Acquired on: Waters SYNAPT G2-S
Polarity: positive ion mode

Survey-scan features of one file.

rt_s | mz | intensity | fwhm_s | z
169 | 399.272 | 2.7e2 | 11 | -
169 | 177.113 | 2.4e2 | 38 | -
169 | 98.958 | 2.0e2 | 24 | -
173 | 520.171 | 2.8e2 | 22 | -
173 | 455.140 | 2.5e2 | 53 | -
173 | 110.069 | 2.1e2 | 20 | -
175 | 504.138 | 3.2e2 | 24 | -
175 | 457.300 | 3.0e2 | 8 | -
175 | 161.096 | 2.0e2 | 26 | -
177 | 105.030 | 3.0e2 | 46 | -
177 | 160.901 | 2.9e2 | 26 | -
177 | 772.291 | 2.8e2 | 20 | -
177 | 151.097 | 2.5e2 | 30 | -
177 | 614.217 | 2.4e2 | 28 | -
177 | 431.107 | 1.8e2 | 17 | -
179 | 165.968 | 2.8e2 | 22 | -
179 | 284.250 | 2.5e2 | 11 | -
179 | 366.424 | 2.5e2 | 22 | -
179 | 233.080 | 2.4e2 | 11 | -
179 | 144.927 | 2.4e2 | 22 | -
179 | 367.279 | 2.4e2 | 13 | -
179 | 186.996 | 1.7e2 | 13 | -
182 | 927.257 | 2.3e2 | 17 | -
184 | 430.113 | 3.2e2 | 38 | -
184 | 837.302 | 3.2e2 | 36 | 1
184 | 780.215 | 2.3e2 | 13 | -
184 | 314.355 | 2.2e2 | 19 | -
184 | 422.494 | 2.2e2 | 46 | -
184 | 796.800 | 2.2e2 | 13 | -
186 | 332.930 | 2.9e2 | 18 | -
186 | 333.044 | 1.8e2 | 17 | -
188 | 803.706 | 2.7e2 | 26 | -
188 | 265.880 | 2.1e2 | 20 | -
188 | 181.036 | 1.7e2 | 22 | -
190 | 803.716 | 3.2e2 | 96 | -
190 | 519.168 | 3.0e2 | 17 | -
190 | 128.116 | 2.8e2 | 17 | -
190 | 237.086 | 2.2e2 | 22 | -
193 | 153.113 | 2.8e2 | 26 | -
193 | 270.324 | 1.9e2 | 15 | -
193 | 841.726 | 1.7e2 | 13 | -
195 | 256.270 | 2.7e2 | 30 | -
195 | 243.294 | 2.2e2 | 32 | -
195 | 333.089 | 1.8e2 | 17 | -
197 | 176.876 | 2.2e2 | 17 | -
197 | 163.099 | 1.8e2 | 15 | -
201 | 927.262 | 3.2e2 | 11 | -
201 | 715.214 | 2.7e2 | 22 | -
201 | 259.290 | 1.9e2 | 15 | -
201 | 351.115 | 1.9e2 | 28 | -
203 | 228.272 | 2.5e2 | 32 | -
203 | 430.412 | 2.1e2 | 20 | -
203 | 767.328 | 2.0e2 | 20 | -
203 | 364.338 | 1.6e2 | 18 | -
206 | 1132.417 | 2.9e2 | 28 | -
206 | 460.502 | 2.9e2 | 49 | -
206 | 121.026 | 1.9e2 | 13 | -
206 | 855.236 | 1.8e2 | 15 | -
208 | 445.145 | 2.4e2 | 53 | -
208 | 103.952 | 2.2e2 | 16 | -
208 | 542.600 | 2.1e2 | 28 | -
210 | 184.199 | 3.2e2 | 30 | -
210 | 144.926 | 3.1e2 | 34 | -
210 | 200.240 | 3.0e2 | 84 | -
210 | 928.261 | 2.2e2 | 19 | -
210 | 332.978 | 1.7e2 | 26 | -
210 | 875.334 | 1.7e2 | 17 | -
212 | 836.286 | 3.1e2 | 15 | -
212 | 781.205 | 2.9e2 | 28 | -
212 | 460.508 | 2.8e2 | 32 | -
212 | 376.374 | 2.6e2 | 17 | -
212 | 174.149 | 2.5e2 | 17 | -
212 | 269.310 | 2.4e2 | 26 | -
212 | 157.975 | 1.8e2 | 10 | -
214 | 663.499 | 2.3e2 | 22 | -
216 | 873.802 | 3.2e2 | 17 | -
216 | 504.139 | 3.2e2 | 26 | -
216 | 873.331 | 3.0e2 | 39 | -
216 | 772.289 | 1.7e2 | 24 | -
219 | 796.799 | 3.2e2 | 43 | -
219 | 733.190 | 2.7e2 | 30 | -
219 | 354.791 | 2.4e2 | 20 | -
219 | 832.757 | 2.2e2 | 15 | -
219 | 277.113 | 1.7e2 | 24 | -
221 | 297.056 | 2.8e2 | 20 | -
221 | 843.737 | 2.4e2 | 22 | -
221 | 522.627 | 1.8e2 | 20 | -
223 | 542.598 | 2.6e2 | 16 | -
225 | 365.173 | 2.9e2 | 37 | -
225 | 516.565 | 2.1e2 | 19 | -
225 | 603.565 | 1.8e2 | 13 | -
227 | 841.729 | 2.8e2 | 28 | -
227 | 371.082 | 2.1e2 | 15 | -
227 | 164.922 | 2.1e2 | 11 | -
229 | 824.835 | 3.1e2 | 32 | -
229 | 259.262 | 2.9e2 | 19 | -
229 | 321.141 | 2.8e2 | 30 | -
233 | 488.540 | 3.1e2 | 21 | -
233 | 873.789 | 2.7e2 | 49 | -
233 | 105.030 | 2.5e2 | 69 | -
